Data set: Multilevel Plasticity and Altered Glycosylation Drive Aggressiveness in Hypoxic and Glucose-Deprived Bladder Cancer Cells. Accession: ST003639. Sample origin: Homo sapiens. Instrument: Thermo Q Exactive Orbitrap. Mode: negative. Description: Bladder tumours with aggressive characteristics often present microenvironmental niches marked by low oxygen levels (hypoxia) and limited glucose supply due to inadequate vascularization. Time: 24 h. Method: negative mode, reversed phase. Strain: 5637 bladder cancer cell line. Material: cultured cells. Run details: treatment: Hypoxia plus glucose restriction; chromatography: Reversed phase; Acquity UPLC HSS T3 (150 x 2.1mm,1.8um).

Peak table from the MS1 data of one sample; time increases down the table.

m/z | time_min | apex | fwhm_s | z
608.3205 | 7.83 | 8.7e4 | 5 | -
182.9213 | 7.83 | 8.3e4 | 85 | -
173.0454 | 7.83 | 5.5e4 | 168 | -
180.8400 | 7.85 | 3.3e5 | 185 | -
590.3485 | 7.85 | 1.0e5 | 8 | -
174.9494 | 7.85 | 9.8e4 | 45 | -
122.0320 | 7.85 | 7.6e4 | 190 | -
344.9579 | 7.85 | 5.8e4 | 176 | -
94.9797 | 7.85 | 5.4e4 | 13 | -
175.0174 | 7.85 | 5.1e4 | 19 | -
127.8804 | 7.87 | 9.1e4 | 81 | -
303.2339 | 7.87 | 7.8e4 | 9 | -
257.2129 | 7.87 | 7.3e4 | 25 | -
356.9767 | 7.87 | 5.9e4 | 42 | -
210.9922 | 7.87 | 5.6e4 | 9 | -
146.9712 | 7.87 | 4.8e4 | 11 | -
79.9562 | 7.87 | 4.5e4 | 9 | -
178.8428 | 7.89 | 4.4e5 | 178 | -
255.1972 | 7.89 | 8.2e4 | 62 | -
190.9351 | 7.89 | 4.4e4 | 12 | -
185.8452 | 7.92 | 5.4e5 | 128 | -
166.8328 | 7.92 | 2.2e5 | 93 | -
181.8528 | 7.92 | 6.8e4 | 66 | -
187.8727 | 7.92 | 5.6e4 | 27 | -
370.9921 | 7.92 | 4.8e4 | 17 | -
104.9529 | 7.92 | 4.1e4 | 9 | -
583.3385 | 7.94 | 1.4e5 | 7 | -
182.8849 | 7.94 | 5.0e4 | 11 | -
243.9566 | 7.94 | 4.4e4 | 41 | -
163.8390 | 7.96 | 1.7e5 | 95 | -
556.3192 | 7.96 | 1.1e5 | 5 | -
226.9092 | 7.96 | 8.7e4 | 121 | -
280.9056 | 7.96 | 4.9e4 | 12 | -
194.9564 | 7.96 | 4.7e4 | 44 | -
295.2287 | 7.98 | 4.0e5 | 5 | -
317.8314 | 7.98 | 6.5e4 | 67 | -
747.5225 | 7.98 | 5.6e4 | 103 | -
356.9253 | 7.98 | 5.1e4 | 12 | -
173.9573 | 7.98 | 5.0e4 | 93 | -
388.1567 | 8.00 | 4.4e5 | 5 | 1
451.1527 | 8.00 | 1.2e5 | 9 | -
112.9875 | 8.00 | 1.0e5 | 21 | -
714.5108 | 8.00 | 7.7e4 | 123 | -
114.0011 | 8.00 | 6.7e4 | 180 | -
387.8782 | 8.00 | 5.4e4 | 24 | -
146.9229 | 8.00 | 4.7e4 | 16 | -
478.3314 | 8.03 | 2.0e5 | 19 | 1
722.5182 | 8.03 | 1.9e5 | 127 | -
310.9320 | 8.05 | 7.3e4 | 211 | -
716.5260 | 8.05 | 7.3e4 | 118 | -
752.5368 | 8.05 | 6.1e4 | 114 | -
819.5546 | 8.05 | 5.2e4 | 12 | -
130.9566 | 8.05 | 4.6e4 | 8 | -
269.2131 | 8.07 | 4.8e5 | 19 | 1
243.1607 | 8.07 | 2.4e5 | 7 | -
169.8736 | 8.07 | 1.8e5 | 90 | -
788.5480 | 8.07 | 9.6e4 | 183 | -
182.9798 | 8.07 | 8.2e4 | 48 | -
167.9366 | 8.07 | 4.2e4 | 9 | -
438.3011 | 8.09 | 2.4e5 | 5 | -
185.1545 | 8.09 | 1.8e5 | 8 | -
315.1137 | 8.09 | 1.8e5 | 7 | -
144.1105 | 8.09 | 8.7e4 | 234 | -
112.9805 | 8.09 | 5.5e4 | 19 | -
146.0241 | 8.11 | 5.2e4 | 16 | -
243.1970 | 8.14 | 1.3e5 | 7 | -
315.8344 | 8.14 | 9.2e4 | 110 | -
146.9703 | 8.14 | 5.4e4 | 78 | -
583.3385 | 8.18 | 3.6e5 | 8 | 1
161.8419 | 8.18 | 2.7e5 | 94 | -
556.3194 | 8.18 | 2.3e5 | 8 | 1
696.3067 | 8.18 | 1.1e5 | 5 | -
634.3359 | 8.18 | 1.0e5 | 5 | -
118.0402 | 8.18 | 4.5e4 | 9 | -
526.3538 | 8.20 | 2.3e5 | 8 | 1
751.5348 | 8.20 | 1.7e5 | 169 | -
219.8457 | 8.20 | 1.7e5 | 216 | -
148.9695 | 8.20 | 1.2e5 | 141 | -
806.5856 | 8.20 | 9.8e4 | 153 | -
157.0234 | 8.20 | 5.0e4 | 146 | -
159.8690 | 8.23 | 2.3e5 | 101 | -
171.8707 | 8.23 | 1.4e5 | 119 | -
742.5419 | 8.23 | 1.2e5 | 92 | 1
750.5831 | 8.23 | 8.1e4 | 87 | -
356.9254 | 8.23 | 4.9e4 | 31 | -
267.1974 | 8.23 | 4.1e4 | 11 | -
160.9822 | 8.23 | 4.1e4 | 15 | -
528.3113 | 8.25 | 1.7e5 | 5 | -
313.1416 | 8.25 | 1.5e5 | 5 | -
125.8833 | 8.25 | 1.4e5 | 76 | -
182.9810 | 8.25 | 8.1e4 | 50 | -
720.5407 | 8.25 | 5.7e4 | 94 | -
117.0190 | 8.25 | 5.3e4 | 19 | -
209.8338 | 8.25 | 4.6e4 | 21 | -
259.8169 | 8.27 | 1.0e5 | 49 | -
524.3374 | 8.29 | 3.7e5 | 13 | 1
295.1307 | 8.29 | 3.1e5 | 5 | -
207.8368 | 8.29 | 1.5e5 | 52 | -
199.8050 | 8.29 | 7.3e4 | 35 | -
131.9883 | 8.29 | 4.7e4 | 61 | -
294.9832 | 8.29 | 4.2e4 | 12 | -
255.8228 | 8.32 | 3.1e5 | 55 | -
257.8199 | 8.32 | 2.8e5 | 60 | -
205.8396 | 8.32 | 1.6e5 | 52 | -
195.8108 | 8.32 | 1.3e5 | 27 | -
147.9621 | 8.32 | 7.6e4 | 117 | -
210.9837 | 8.32 | 5.2e4 | 143 | -
146.0239 | 8.32 | 4.9e4 | 97 | -
541.3275 | 8.32 | 4.7e4 | 9 | -
130.9963 | 8.32 | 4.1e4 | 15 | -
263.8774 | 8.32 | 3.8e4 | 23 | -
273.0667 | 8.34 | 4.1e4 | 27 | -
159.8447 | 8.36 | 2.0e5 | 55 | -
749.5823 | 8.36 | 1.9e5 | 130 | -
197.8079 | 8.36 | 1.5e5 | 29 | -
723.5217 | 8.36 | 9.2e4 | 127 | -
179.8417 | 8.36 | 4.3e4 | 8 | -
171.0195 | 8.36 | 4.1e4 | 15 | -
191.8427 | 8.36 | 4.0e4 | 5 | -
146.9611 | 8.38 | 5.4e5 | 9 | -
249.1866 | 8.38 | 1.0e5 | 5 | -
249.1500 | 8.38 | 9.1e4 | 7 | -
247.1709 | 8.38 | 7.8e4 | 24 | -
127.0393 | 8.38 | 5.4e4 | 154 | -
276.9247 | 8.38 | 4.8e4 | 58 | -
719.5375 | 8.40 | 1.2e5 | 139 | -
474.9647 | 8.40 | 7.6e4 | 13 | -
280.9837 | 8.40 | 5.8e4 | 11 | -
142.0138 | 8.40 | 4.8e4 | 13 | -
884.5408 | 8.40 | 4.8e4 | 104 | -
211.1339 | 8.40 | 4.1e4 | 9 | -
199.0135 | 8.40 | 3.6e4 | 11 | -
422.8849 | 8.40 | 3.5e4 | 9 | -
184.9925 | 8.43 | 6.0e4 | 156 | -
222.8562 | 8.43 | 5.1e4 | 57 | -
168.0299 | 8.43 | 4.4e4 | 148 | -
857.5214 | 8.43 | 4.0e4 | 85 | -
462.3006 | 8.45 | 2.6e5 | 9 | 1
277.1453 | 8.47 | 5.3e5 | 8 | 1
327.9222 | 8.47 | 4.6e4 | 19 | -
218.8767 | 8.47 | 4.5e4 | 69 | -
182.9852 | 8.49 | 2.3e5 | 12 | -
209.8705 | 8.49 | 7.3e4 | 48 | -
163.0395 | 8.49 | 4.4e4 | 122 | -
267.1975 | 8.49 | 3.8e4 | 5 | -
293.2131 | 8.49 | 3.7e4 | 9 | -
321.2444 | 8.52 | 1.2e5 | 12 | -
319.1924 | 8.52 | 5.4e4 | 11 | -
183.0543 | 8.52 | 4.7e4 | 38 | -
818.5934 | 8.52 | 4.1e4 | 87 | -
271.2287 | 8.54 | 2.9e5 | 7 | -
235.1707 | 8.54 | 1.3e5 | 5 | -
740.5008 | 8.54 | 3.9e4 | 88 | -
297.2444 | 8.56 | 1.7e5 | 18 | -
277.1817 | 8.56 | 1.4e5 | 13 | -
173.9259 | 8.58 | 2.0e5 | 40 | -
550.3531 | 8.58 | 5.7e4 | 12 | -
103.9756 | 8.58 | 5.7e4 | 43 | -
208.9536 | 8.58 | 3.3e4 | 9 | -
315.0412 | 8.61 | 7.2e4 | 12 | -
186.9035 | 8.61 | 4.2e4 | 12 | -
167.9366 | 8.61 | 4.2e4 | 26 | -
187.1339 | 8.61 | 3.8e4 | 110 | -
198.9076 | 8.63 | 1.5e5 | 202 | -
243.1971 | 8.63 | 1.1e5 | 7 | -
177.9027 | 8.63 | 9.4e4 | 40 | -
815.5578 | 8.63 | 3.6e4 | 11 | -
760.5535 | 8.63 | 3.3e4 | 18 | -
163.8969 | 8.65 | 1.5e5 | 36 | -
117.0193 | 8.65 | 6.7e4 | 22 | -
200.9047 | 8.65 | 5.2e4 | 78 | -
165.8941 | 8.65 | 5.0e4 | 38 | -
197.9631 | 8.67 | 3.8e5 | 69 | -
201.8495 | 8.67 | 3.0e5 | 161 | -
171.9466 | 8.67 | 1.4e5 | 58 | -
203.8462 | 8.67 | 1.1e5 | 141 | -
130.9566 | 8.67 | 5.4e4 | 100 | -
146.9177 | 8.67 | 3.6e4 | 42 | -
791.6029 | 8.67 | 3.4e4 | 9 | -
261.1867 | 8.70 | 7.8e4 | 18 | -
173.8854 | 8.70 | 5.4e4 | 68 | -
762.5681 | 8.70 | 4.2e4 | 19 | -
750.5316 | 8.72 | 4.1e5 | 169 | -
829.5821 | 8.72 | 7.3e4 | 143 | -
854.5947 | 8.72 | 7.2e4 | 108 | -
878.5950 | 8.72 | 6.2e4 | 128 | 1
112.9804 | 8.72 | 5.0e4 | 30 | -
86.2846 | 8.72 | 4.6e4 | 91 | -
850.5646 | 8.72 | 4.5e4 | 81 | -
211.0980 | 8.72 | 3.9e4 | 88 | -
171.0195 | 8.72 | 3.4e4 | 12 | -
180.9727 | 8.72 | 3.4e4 | 56 | -
802.5636 | 8.74 | 5.4e5 | 151 | 1
748.5715 | 8.74 | 2.9e5 | 141 | -
830.5951 | 8.74 | 2.8e5 | 141 | 1
700.5314 | 8.74 | 1.1e5 | 95 | -
885.5530 | 8.74 | 9.4e4 | 191 | 1
883.5379 | 8.74 | 8.9e4 | 164 | -
257.1765 | 8.74 | 5.5e4 | 39 | -
844.5328 | 8.74 | 4.9e4 | 81 | -
